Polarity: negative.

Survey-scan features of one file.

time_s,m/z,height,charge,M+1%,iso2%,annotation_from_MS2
183,663.299,1.1e7,1,37,7,
184,672.336,7.5e7,1,39,9,
184,286.177,6.0e7,1,15,2,
184,269.114,7.8e6,1,13,-,C12H17N2O5-
184,470.225,7.4e6,1,23,-,
184,298.141,7.7e6,1,14,10,C13H20N3O5-
184,424.085,7.6e6,1,18,-,
184,448.230,1.0e7,1,23,-,
184,244.028,1.0e7,1,12,-,C9H10NO5S-
186,558.277,9.3e7,1,29,6,
187,370.162,4.2e7,1,18,2,C16H24N3O7-
187,429.199,1.6e7,1,20,-,
187,533.188,1.2e7,1,27,5,
187,342.167,1.6e7,1,15,-,
187,443.631,9.8e6,2,35,-,
187,888.270,9.7e6,1,39,14,
188,697.268,1.0e7,1,34,10,
188,884.401,1.0e7,1,45,11,
189,523.215,7.8e7,1,27,6,
189,402.118,2.0e7,1,16,-,
189,628.310,1.4e7,-,-,-,
190,129.055,2.8e7,1,8,-,C6H9O3-
190,722.300,3.2e7,1,37,9,
191,602.283,1.2e8,1,35,8,C29H40N5O9-
191,629.314,8.8e6,1,24,-,
192,189.076,1.8e7,1,9,-,C8H13O5-
192,312.156,2.8e7,1,16,-,C14H22N3O5-
192,583.309,2.2e7,1,32,6,
192,316.187,7.3e6,1,16,-,
193,551.319,6.2e7,1,30,6,
193,241.119,6.1e7,1,13,1,C11H17N2O4-
193,560.239,3.5e7,1,28,6,
194,611.267,1.9e7,1,28,9,
194,383.230,1.4e8,1,22,3,C18H31N4O5-
195,85.003,1.6e7,-,-,-,
195,499.204,3.3e8,1,26,5,C21H31N4O10-
195,315.120,1.4e8,1,16,2,C13H19N2O7-
195,716.347,2.4e7,1,34,9,
196,553.230,3.5e7,1,31,8,
196,672.237,3.0e7,1,33,8,
